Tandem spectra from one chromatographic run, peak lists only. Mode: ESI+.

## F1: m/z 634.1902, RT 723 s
117.095(41),
158.970(59),
226.955(100),
373.239(28),
375.245(26),
377.215(30),
380.248(46),
389.254(28),
403.251(31),
409.272(53),
431.288(27),
438.293(47),
447.298(35),
461.292(33),
467.315(58),
467.813(27),
489.326(29),
490.318(45),
490.815(32),
496.334(33),
519.341(70),
525.358(44),
525.857(29),
547.365(25),
548.361(41),
554.378(45),
554.875(31),
563.375(29),
577.383(27),
584.395(26),
606.396(41),
612.421(32),
621.418(31),
631.403(53),
632.408(28)

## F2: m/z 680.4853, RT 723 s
99.086(19),
115.080(28),
117.095(37),
175.138(33),
226.955(21),
233.179(20),
381.235(23),
403.254(19),
417.267(22),
419.264(31),
424.269(23),
438.289(26),
439.287(23),
446.285(25),
447.293(19),
453.293(22),
482.315(27),
489.322(21),
504.326(32),
512.333(20),
526.342(20),
533.343(37),
533.859(20),
540.861(21),
548.361(26),
584.891(19),
651.436(21),
676.957(25),
677.221(38),
677.412(100),
677.459(70),
677.713(22),
677.957(21),
678.216(31),
678.413(21),
678.469(21)

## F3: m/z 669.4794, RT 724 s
89.065(8),
99.087(8),
133.089(6),
175.137(7),
226.955(16),
417.268(11),
424.271(6),
439.281(8),
446.282(6),
453.295(7),
461.294(8),
463.294(7),
475.304(6),
489.819(8),
490.318(7),
504.324(9),
511.338(7),
533.353(10),
562.371(14),
569.381(10),
569.879(7),
584.388(7),
606.403(6),
623.410(6),
634.422(9),
665.958(66),
666.210(99),
666.458(100),
666.709(60),
666.954(27),
667.107(9),
667.205(28),
667.449(22),
667.709(7)

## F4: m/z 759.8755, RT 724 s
99.085(41),
117.096(83),
175.136(46),
373.241(51),
375.238(42),
380.248(37),
389.254(43),
402.262(58),
409.268(67),
431.283(62),
431.784(35),
433.282(53),
438.289(75),
438.793(39),
447.296(61),
460.304(89),
460.805(46),
467.311(100),
467.812(42),
489.324(94),
489.826(37),
491.318(46),
496.333(79),
505.334(45),
518.344(74),
525.353(54),
547.368(54),
549.359(38),
563.377(37),
583.394(41),
607.403(35),
621.417(47),
665.446(45),
679.461(43),
723.487(54),
737.502(59)

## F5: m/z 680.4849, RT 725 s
115.080(24),
117.096(39),
175.137(50),
226.954(40),
389.253(24),
409.263(27),
417.265(24),
419.263(28),
431.280(26),
439.278(22),
446.281(30),
453.295(36),
467.317(21),
490.320(31),
496.329(29),
497.321(46),
497.823(22),
511.339(37),
512.328(29),
526.346(25),
533.354(25),
541.363(22),
547.361(22),
555.363(21),
570.372(21),
634.427(21),
666.455(21),
676.962(28),
677.214(70),
677.409(100),
677.714(24),
677.966(29),
678.407(48)

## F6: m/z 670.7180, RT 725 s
87.050(73),
117.095(100),
133.091(75),
226.954(56),
233.179(51),
402.256(66),
403.250(58),
410.262(50),
417.266(68),
419.263(54),
424.278(56),
431.275(49),
432.273(59),
435.256(49),
438.289(65),
439.277(59),
446.287(74),
453.301(59),
468.301(87),
475.308(61),
482.314(50),
496.331(53),
497.328(68),
504.333(60),
519.330(54),
540.357(49),
548.358(49),
555.362(65),
563.368(62),
569.376(57),
591.894(66),
606.397(64),
620.917(51),
667.202(96),
667.449(96),
667.694(76)

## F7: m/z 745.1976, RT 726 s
99.085(25),
117.096(60),
157.107(25),
157.125(22),
175.137(40),
186.128(30),
233.178(25),
313.200(27),
351.226(20),
371.242(28),
380.248(60),
380.750(24),
389.252(47),
409.269(78),
409.771(40),
438.289(86),
438.791(42),
447.295(68),
448.297(19),
467.309(100),
467.811(47),
496.333(80),
496.833(45),
505.334(64),
525.352(63),
525.853(41),
554.375(56),
554.875(24),
563.378(53),
583.390(31),
612.417(23),
621.417(57),
679.460(67),
680.464(21),
737.501(84),
738.506(29)

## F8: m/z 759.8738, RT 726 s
117.095(95),
157.125(45),
175.135(61),
373.242(57),
375.239(49),
380.247(55),
389.252(52),
402.262(82),
409.269(79),
431.284(100),
433.281(65),
438.287(67),
447.295(61),
460.302(98),
460.804(41),
467.312(76),
489.322(88),
489.824(67),
491.320(53),
496.331(88),
496.836(41),
505.334(59),
518.346(77),
518.847(51),
525.355(55),
525.854(48),
547.365(64),
549.363(44),
554.372(44),
563.375(58),
583.395(42),
621.417(52),
665.442(43),
679.460(54),
723.485(80),
737.500(70)

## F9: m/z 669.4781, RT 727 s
117.096(17),
133.089(8),
157.125(9),
175.138(8),
226.955(19),
388.238(10),
403.249(8),
417.267(7),
454.291(8),
461.290(11),
468.298(12),
475.306(10),
482.316(11),
511.336(8),
519.340(8),
526.342(10),
533.348(11),
548.358(9),
555.862(7),
577.378(9),
583.393(8),
584.385(8),
591.394(9),
613.402(8),
621.407(9),
665.956(50),
666.205(100),
666.458(98),
666.708(53),
666.785(8),
666.952(32),
667.201(18),
667.447(17)

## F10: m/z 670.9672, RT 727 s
117.096(37),
175.137(39),
359.229(25),
381.241(29),
405.246(32),
410.258(33),
417.266(27),
424.275(24),
424.773(29),
438.286(26),
439.283(35),
446.285(42),
453.298(33),
468.304(37),
475.299(34),
477.305(25),
482.314(37),
489.323(32),
490.316(30),
497.333(32),
504.325(38),
504.836(27),
505.332(27),
511.335(31),
519.334(44),
525.346(26),
526.333(25),
533.348(37),
540.356(43),
540.863(28),
555.365(26),
562.375(25),
584.380(32),
591.388(39),
667.436(43),
669.433(100)

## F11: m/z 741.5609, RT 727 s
99.085(21),
117.095(46),
157.108(23),
157.125(24),
175.137(50),
186.128(32),
233.177(25),
313.201(22),
331.211(21),
351.227(34),
380.249(52),
389.252(59),
409.270(63),
409.771(38),
438.289(99),
438.791(49),
447.294(81),
467.310(100),
467.813(48),
496.331(82),
496.834(41),
505.335(60),
525.353(65),
525.855(41),
554.374(48),
554.877(28),
563.375(57),
583.395(41),
612.412(26),
621.418(45),
622.420(28),
679.459(57),
680.464(23),
737.501(64),
738.506(28),
739.995(23)

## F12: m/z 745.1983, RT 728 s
117.095(48),
157.107(18),
157.125(21),
175.136(40),
186.128(26),
233.179(21),
313.201(26),
351.227(28),
371.241(26),
380.249(45),
380.749(24),
389.251(48),
409.269(82),
409.770(38),
438.291(100),
438.792(44),
447.294(64),
467.311(92),
467.811(46),
496.332(79),
496.834(47),
505.335(50),
525.351(61),
525.852(42),
554.372(53),
554.876(27),
563.377(57),
583.393(28),
583.896(21),
612.418(23),
621.418(51),
622.421(19),
679.460(60),
680.466(24),
737.502(73),
738.503(29)

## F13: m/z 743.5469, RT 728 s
117.095(77),
157.107(30),
157.126(27),
175.137(61),
186.128(36),
233.178(37),
313.202(29),
351.227(39),
371.241(33),
380.249(54),
389.253(69),
409.269(76),
409.769(39),
438.289(96),
438.793(44),
447.293(89),
467.310(100),
467.812(52),
496.333(94),
496.834(47),
505.337(67),
525.352(73),
525.855(44),
554.374(57),
554.874(30),
563.377(76),
583.394(33),
583.896(29),
612.417(29),
621.418(66),
679.462(83),
680.466(32),
737.500(94),
738.505(36),
740.245(37),
740.499(46)

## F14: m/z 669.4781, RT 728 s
117.095(23),
175.138(12),
226.955(14),
233.177(10),
395.252(9),
417.267(10),
432.280(9),
446.287(10),
453.292(10),
468.310(11),
475.304(8),
490.313(10),
496.333(13),
504.331(9),
505.325(14),
511.339(11),
518.343(10),
526.346(11),
541.349(8),
562.373(10),
569.377(8),
613.408(12),
623.406(8),
665.959(47),
666.207(95),
666.459(100),
666.705(56),
666.957(27),
667.100(11),
667.205(16),
667.437(15)

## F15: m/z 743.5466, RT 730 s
117.096(59),
157.108(24),
157.125(27),
175.137(42),
186.127(36),
233.178(36),
313.201(24),
331.212(24),
351.228(31),
380.249(47),
389.253(53),
409.269(79),
409.771(28),
438.291(88),
438.792(38),
447.295(70),
467.311(100),
467.812(50),
496.332(77),
496.834(39),
505.337(66),
525.353(60),
525.857(35),
554.375(47),
554.872(26),
563.378(58),
583.395(31),
583.898(24),
612.418(26),
621.420(60),
679.461(68),
680.466(29),
737.503(71),
738.508(30),
740.247(29),
740.502(41)

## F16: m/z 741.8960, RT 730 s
117.096(45),
157.108(21),
157.126(26),
175.137(50),
186.128(41),
233.178(25),
313.202(25),
331.211(20),
351.227(26),
371.244(20),
380.249(50),
389.252(49),
409.270(70),
409.773(32),
438.291(100),
438.793(41),
447.295(71),
467.312(80),
467.813(42),
496.333(84),
496.834(43),
505.337(53),
525.353(68),
525.855(36),
554.373(43),
554.876(24),
563.378(44),
583.393(30),
583.898(21),
612.418(21),
621.417(67),
679.461(67),
680.465(22),
737.503(58),
738.506(29),
740.246(31)

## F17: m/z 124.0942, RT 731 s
79.060(6),
83.067(33),
106.070(6),
107.066(11),
121.092(9),
122.101(24),
124.091(100)

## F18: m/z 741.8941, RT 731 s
99.086(25),
117.095(44),
157.109(22),
157.125(22),
175.138(42),
186.128(41),
233.177(29),
313.202(28),
351.227(32),
380.248(54),
389.253(56),
409.269(83),
409.773(33),
438.290(100),
438.792(49),
447.296(72),
448.300(22),
467.311(92),
467.814(48),
496.333(87),
496.835(42),
505.337(62),
525.352(79),
525.854(36),
554.374(50),
554.877(30),
563.378(54),
583.399(31),
583.898(22),
612.414(22),
621.419(53),
679.460(59),
680.461(23),
737.504(78),
738.506(27),
740.242(29)

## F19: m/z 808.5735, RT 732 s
87.050(39),
99.085(50),
117.096(60),
157.125(51),
175.139(45),
380.251(37),
388.245(49),
389.248(39),
409.270(63),
417.268(77),
417.768(34),
431.288(39),
438.293(100),
446.285(75),
446.786(41),
447.292(63),
467.310(69),
475.309(56),
496.327(57),
504.325(56),
505.336(48),
511.336(36),
533.350(77),
562.372(72),
563.383(36),
583.395(41),
591.390(51),
620.416(40),
620.917(45),
621.418(51),
679.458(48),
737.503(61),
759.521(51),
759.856(63),
760.185(47),
795.543(52)

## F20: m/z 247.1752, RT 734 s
83.066(1),
107.066(10),
124.091(100),
125.094(6),
148.091(22),
165.118(9),
166.117(1),
189.117(2)

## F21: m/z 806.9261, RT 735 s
87.048(37),
115.079(37),
117.094(100),
157.126(53),
158.970(66),
175.137(95),
186.132(36),
197.115(29),
226.954(86),
233.176(29),
347.208(40),
388.244(49),
389.251(32),
417.273(33),
438.292(36),
446.289(65),
447.297(45),
453.296(28),
460.299(27),
463.294(43),
467.809(28),
475.304(41),
504.327(54),
505.336(34),
525.359(31),
533.347(30),
563.374(52),
583.394(35),
591.387(47),
651.428(30),
695.448(40),
696.462(28),
709.465(30),
737.507(51),
753.493(32),
795.545(50)

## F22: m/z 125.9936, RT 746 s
57.945(6),
84.965(100),
102.975(12),
116.976(21)

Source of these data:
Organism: Mus musculus
Instrument: impact
Study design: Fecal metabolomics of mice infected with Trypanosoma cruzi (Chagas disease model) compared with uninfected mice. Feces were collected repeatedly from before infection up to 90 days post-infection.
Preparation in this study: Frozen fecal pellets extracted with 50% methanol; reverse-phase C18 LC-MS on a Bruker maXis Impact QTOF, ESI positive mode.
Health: Chagas disease (infected)
Material: feces
Extract: 50% methanol
Infection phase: post
Treatment: Trypanosoma cruzi infection (CL+Luc)
Time: day 35 post-infection
Method: LC-MS C18 positive ESI, maXis Impact
Latitude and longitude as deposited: 32.84 N, 117.26 W
Tags: Chagas, fecal, Trypanosoma cruzi
Repository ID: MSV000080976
